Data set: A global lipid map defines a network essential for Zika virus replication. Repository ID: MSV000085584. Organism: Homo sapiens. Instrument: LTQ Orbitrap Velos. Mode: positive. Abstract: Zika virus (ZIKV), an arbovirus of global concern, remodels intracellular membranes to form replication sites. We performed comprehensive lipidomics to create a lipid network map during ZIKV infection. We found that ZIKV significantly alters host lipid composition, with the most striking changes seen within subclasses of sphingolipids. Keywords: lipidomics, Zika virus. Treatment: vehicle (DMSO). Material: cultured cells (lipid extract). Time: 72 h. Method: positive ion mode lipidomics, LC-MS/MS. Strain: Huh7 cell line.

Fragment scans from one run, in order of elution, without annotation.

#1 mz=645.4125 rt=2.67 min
398.9251 6
398.8421 4
340.8820 2
316.9217 100
234.9183 18
133.0860 2
128.9537 9

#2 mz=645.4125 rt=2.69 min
637.5183 5
628.5545 6
615.3914 4
564.0159 17
562.9958 100
562.1974 7
550.5460 4
549.6599 7
523.0255 4
509.4444 5
481.9635 5
480.9952 29
442.0004 6
421.1952 6

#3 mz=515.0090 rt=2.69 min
268.9994 52
186.9959 100
104.9924 30

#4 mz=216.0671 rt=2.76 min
157.0364 6
154.0427 3
133.9693 4
128.0740 100
111.0594 18
84.9876 21

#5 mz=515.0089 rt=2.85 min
268.9993 47
186.9959 100
104.9924 32

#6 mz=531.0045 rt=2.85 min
284.9728 6
268.9997 28
241.0047 6
226.9886 100
202.9700 12
186.9960 32
144.9853 19
128.9534 3
120.9663 3
104.9925 11

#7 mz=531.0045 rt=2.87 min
487.0330 22
473.9279 2
473.0181 100
471.3107 3
448.9677 14
367.0712 3

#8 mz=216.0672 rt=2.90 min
199.0679 22
198.1486 25
154.1384 18
128.0088 100
111.0543 36
85.0625 20

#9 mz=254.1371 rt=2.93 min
237.2967 22
236.2280 100
226.2348 16
224.1254 6
222.2675 54
218.2610 12
210.8914 3
208.1841 6
195.2066 12
176.0660 5
171.2177 5
166.1345 13
156.0849 6
111.1278 5

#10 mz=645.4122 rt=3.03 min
636.9907 32
635.6719 26
628.5075 100
627.4280 91
606.2449 27
602.2298 18
601.3873 34
587.8561 37
586.8000 70
585.1398 38
563.1697 25
527.0991 20
401.8385 35
366.1154 19

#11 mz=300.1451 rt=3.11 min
283.3458 87
282.3059 100
268.2240 14
265.1976 50
255.1627 33
243.0957 19
242.2206 40
241.1565 44
239.9883 14
236.2437 26
168.1461 23
106.0277 23
97.0996 12
88.0557 18

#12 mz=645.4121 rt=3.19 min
628.6166 100
627.7422 59
627.0964 60
617.8062 40
609.2414 19
587.2377 58
584.9871 18
563.2210 28
542.4785 67
515.8332 75
490.0388 20
469.9548 70
438.3409 20
428.2843 28

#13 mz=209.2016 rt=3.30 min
191.0793 94
190.0882 10
181.1600 4
173.1610 4
168.0102 4
167.0445 41
153.1329 7
152.0236 4
151.1934 7
148.9958 100
139.1716 9
89.0920 4
84.1008 4
72.0905 3

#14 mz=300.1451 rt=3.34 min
284.1539 6
282.2515 100
273.3016 15
266.1860 3
264.2406 9
258.2216 9
254.2211 9
243.2669 3
240.9333 5
240.2240 22
226.2646 14
200.2484 6
194.1435 4
182.2050 5

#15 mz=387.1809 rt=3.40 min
369.3532 8
329.3065 5
281.0982 42
265.1222 11
263.1476 16
245.1798 6
233.1492 4
145.0964 3
136.9873 3
126.9691 13
118.9765 7
109.1170 3
105.0075 100
96.9909 3

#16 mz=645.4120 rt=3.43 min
628.4260 100
627.2545 59
609.1920 23
601.0915 19
588.2413 28
587.1669 35
585.0859 16
528.8478 25
525.5644 20
489.5477 21
446.2689 19
367.1666 19
362.0818 23
342.3452 18

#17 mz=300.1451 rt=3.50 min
283.1339 29
282.2522 100
257.9549 8
256.1391 6
255.2792 20
242.2178 10
241.0927 6
240.2482 8
222.2011 8
212.9733 9
199.1108 5
193.9588 76
178.1619 10
163.9692 16

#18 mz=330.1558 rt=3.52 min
313.3289 12
312.3602 100
311.2790 8
294.1924 8
273.0702 5
270.1365 12
269.3109 9
268.3239 6
258.2279 5
230.2144 21
218.1817 5
186.0703 14
145.0973 4
123.1573 4

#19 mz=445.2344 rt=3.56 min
436.9159 32
429.2861 100
428.4684 8
427.1817 22
409.2444 8
401.2706 8
387.2346 13
385.0946 7
363.1127 6
345.2899 18
317.2421 17
255.2749 17
217.1729 18
173.0066 13

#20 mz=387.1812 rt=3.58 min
369.2528 4
281.1283 38
265.1568 9
263.1104 18
245.1084 4
233.1451 5
145.0152 3
137.0020 3
127.0316 16
119.0128 6
105.0481 100
97.0172 3

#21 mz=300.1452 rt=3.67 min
283.1754 63
282.3100 100
275.0377 5
268.3008 7
264.2773 7
258.1889 10
256.1729 6
255.2364 8
254.2885 8
241.1582 24
238.2289 5
237.1882 9
163.1048 8
157.1764 12

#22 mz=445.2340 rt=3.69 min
429.2275 100
427.2688 59
401.1713 73
385.1585 27
383.3889 27
363.1408 31
345.2232 53
317.2953 45
255.2644 71
237.1703 16
217.1571 99
211.1693 28
173.1360 37
155.1837 47

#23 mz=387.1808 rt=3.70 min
369.1971 4
281.0531 45
265.0975 10
263.0725 16
245.0294 3
233.0462 6
203.1588 3
144.9884 5
136.9676 3
126.9638 15
118.9751 7
108.9864 3
105.0268 100
96.9911 5

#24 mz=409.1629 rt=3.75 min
400.3513 32
392.1081 12
391.3188 100
382.9515 16
381.3290 13
373.2448 36
365.0893 23
363.4165 10
350.9423 23
349.9978 12
349.0660 24
327.1183 9
290.9406 12
279.8650 21

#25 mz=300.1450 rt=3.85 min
283.2835 39
282.3344 100
268.2515 9
260.0049 4
258.0287 12
256.0320 5
243.2466 6
241.1601 9
240.2545 17
229.9182 4
226.1730 6
217.1808 4
209.1631 3
95.1055 4

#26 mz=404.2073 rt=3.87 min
396.0334 24
387.2743 100
386.2510 37
381.4107 8
372.3781 10
367.8388 7
360.9589 9
360.2614 14
347.4216 11
346.1640 19
342.2185 12
318.9713 8
274.0794 21
249.2726 10

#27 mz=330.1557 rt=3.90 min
313.2384 11
312.3129 98
311.3062 17
298.1820 11
288.0901 11
270.6971 21
268.3086 11
254.1343 18
252.9934 22
213.0865 15
200.1827 11
187.0735 21
186.1055 100
175.0036 11

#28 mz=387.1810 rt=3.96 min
369.2844 11
327.0024 3
281.0678 42
265.1973 10
263.1131 12
245.1375 6
233.1334 6
144.9937 4
137.0553 3
127.0117 15
119.0463 6
109.0690 3
105.0414 100
96.9914 3

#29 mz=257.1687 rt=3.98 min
257.1660 12
240.1971 8
239.2437 100
229.1699 11
221.1642 5
215.0020 14
213.2209 10
211.1433 6
201.2325 5
196.9743 20
183.1476 9
170.1834 72
165.0765 6
142.1852 16

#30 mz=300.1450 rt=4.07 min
283.3115 29
282.2318 100
273.3105 3
265.3320 3
258.8920 6
255.2260 12
244.1991 3
240.1715 6
227.2060 4
226.2216 5
217.2534 5
212.1126 4
159.1762 3
135.0733 3

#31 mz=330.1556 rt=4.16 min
313.2687 32
312.2248 100
302.2168 19
288.2318 14
286.2990 11
284.3164 14
272.2708 10
271.0786 13
269.9644 14
258.2130 31
210.1130 10
200.2378 14
186.1110 29
144.9712 18

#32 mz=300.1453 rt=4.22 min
283.2023 16
282.2222 100
268.2560 10
264.2982 10
259.7354 4
258.0183 4
256.2427 6
255.3122 7
254.2361 18
243.1537 4
212.2272 4
159.1354 4
135.0137 4
95.0882 6

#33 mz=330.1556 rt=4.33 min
313.2817 100
312.2999 91
311.3679 11
295.2144 27
288.8432 14
271.2519 23
270.1300 21
268.2963 21
253.9615 16
218.0752 17
210.0331 12
186.8921 24
186.0654 45
169.1202 14

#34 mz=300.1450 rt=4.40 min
283.2880 35
282.2849 100
277.1737 3
273.1765 9
272.1662 3
264.1348 8
258.1809 14
255.1769 4
230.2775 3
217.0837 10
212.2444 8
197.1302 5
190.1775 4
101.0817 6

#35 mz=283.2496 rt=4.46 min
266.2857 10
265.1955 100
260.0286 7
255.1518 6
247.2556 23
242.0776 7
241.2134 13
239.2359 10
237.2073 8
223.1016 7
195.0871 7
177.1766 21
133.1164 11
97.1334 8

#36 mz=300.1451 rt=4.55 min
283.2066 26
282.2958 100
281.2612 12
277.2160 7
273.3249 8
264.1838 9
258.9428 7
255.2775 8
254.2131 10
242.2429 18
240.8456 9
234.2078 11
172.0603 6
87.9793 9

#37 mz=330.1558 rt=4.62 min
313.3623 39
312.3565 100
311.3454 21
302.3713 25
288.9728 27
285.2971 26
270.1402 53
258.3016 19
256.3003 21
248.1316 23
243.2565 13
191.1268 12
186.0865 94
172.0533 14

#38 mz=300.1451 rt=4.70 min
283.2913 24
282.3250 100
268.2193 7
265.1882 3
258.9786 7
258.0807 10
256.1693 4
254.2265 51
253.1995 4
242.1646 10
229.1847 5
189.9126 5
170.0827 3
159.0322 3

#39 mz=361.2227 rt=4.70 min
345.7845 8
327.1603 25
326.2237 7
321.1048 14
305.0893 13
262.0452 11
249.0249 61
238.0714 8
231.0151 19
220.9715 11
185.0813 57
179.9657 15
156.9782 10
129.0185 100

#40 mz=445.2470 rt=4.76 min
445.2458 100
359.0326 25
341.0202 31
307.9372 7
300.1455 45
292.9076 8
200.1305 8
183.7985 8
181.0201 9
149.0454 21
145.1051 13
114.9470 8
92.9550 8

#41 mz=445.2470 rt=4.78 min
437.4297 9
436.7802 22
429.7821 5
429.0323 100
427.3946 20
422.1952 3
410.3763 3
401.1873 4
398.3759 4
387.9776 3
387.2467 11
386.2088 5
385.0670 13
333.1708 4

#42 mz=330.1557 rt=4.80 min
313.2622 52
312.3738 100
298.3159 12
295.1856 12
293.9588 14
285.3268 16
283.3514 12
272.2512 40
270.1596 41
256.2542 16
229.2205 19
186.1326 27
175.0651 19
128.9358 11

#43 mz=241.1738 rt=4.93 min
241.1741 100
171.1136 1
159.0959 1
142.0692 1
100.1121 21

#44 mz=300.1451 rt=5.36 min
283.2553 56
282.1737 100
277.0507 5
271.7525 7
270.9774 5
264.2341 5
259.1642 9
258.0607 10
254.1618 5
243.3034 7
241.1784 6
240.1439 8
211.9483 14
172.1504 7

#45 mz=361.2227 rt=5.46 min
338.9993 6
329.7355 6
320.0248 6
305.0877 8
285.7633 6
273.7734 6
249.0252 54
231.0155 9
220.9721 11
185.0817 46
173.8491 6
164.9215 7
129.0184 100
93.1206 6

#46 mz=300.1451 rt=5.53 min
283.2048 29
282.2665 100
281.3121 5
272.2741 5
264.2717 6
259.1540 5
258.1747 9
255.9762 4
240.1849 5
230.2560 3
168.1527 3
121.0529 3
106.0909 4
81.1137 4

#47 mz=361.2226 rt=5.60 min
305.6736 5
305.0889 15
291.1922 5
283.1606 5
249.0254 43
231.0147 17
185.0813 43
129.0186 100
128.9541 7
93.0489 6

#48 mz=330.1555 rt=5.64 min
313.2994 29
312.2862 99
305.0887 19
286.2248 19
284.2834 16
271.0780 14
270.2336 34
268.2700 44
258.0085 17
256.2395 13
247.7903 17
203.1863 18
197.1078 16
186.1304 100

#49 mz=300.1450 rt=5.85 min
283.2463 52
282.2704 100
268.2286 9
264.1523 6
258.2668 13
257.1819 4
242.2022 14
240.2611 7
239.2892 4
229.9256 11
216.9340 4
208.2462 6
156.1964 5
111.0809 5

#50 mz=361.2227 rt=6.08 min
319.8461 9
305.0881 22
249.0246 73
233.0923 9
231.0148 31
213.1890 10
188.9632 9
185.0807 45
149.0220 9
146.8950 8
129.0185 100
113.9032 10
108.0038 8
91.0123 8

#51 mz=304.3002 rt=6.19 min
295.6911 22
287.1186 31
286.3093 100
276.3411 47
268.9813 21
268.2925 49
263.0240 17
262.0983 37
260.9527 15
256.3168 20
246.0900 17
236.1115 25
219.9041 48
91.0484 42

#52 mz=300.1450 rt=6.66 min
282.1680 100
259.2661 5
255.1809 4
254.2072 23
242.9741 4
240.1298 20
239.2069 4
213.0722 9
198.2111 17
186.0859 6
183.1874 5
178.1954 11
142.1283 6
107.1337 5

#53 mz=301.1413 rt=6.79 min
301.1429 100
245.0803 1

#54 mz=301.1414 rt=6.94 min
301.1428 100
245.0792 1

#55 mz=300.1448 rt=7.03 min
300.3267 1
300.2896 11
300.2476 1
300.2190 1
300.2049 1
300.1454 100
300.0749 1

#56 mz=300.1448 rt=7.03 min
272.3205 69
260.1095 57
259.2383 35
258.2830 29
255.2720 32
254.1815 94
240.7304 64
239.8987 100
232.2760 19
213.2282 14
187.1122 34
185.0163 21
177.8640 18
81.0972 37

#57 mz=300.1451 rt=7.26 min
300.2896 11
300.2470 1
300.2189 1
300.2072 1
300.1453 100
300.0877 1
300.0545 1
299.3141 1

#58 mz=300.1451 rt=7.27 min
283.2661 19
282.2319 100
280.3469 14
272.2878 5
264.2131 10
255.2054 5
244.9889 6
239.7317 10
237.1609 5
226.2008 8
213.2288 4
205.1541 8
197.9909 7
166.0744 5

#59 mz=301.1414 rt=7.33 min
301.1428 100
245.0788 1

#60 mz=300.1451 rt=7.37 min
300.2899 11
300.2487 1
300.2178 1
300.1454 100
299.3147 1
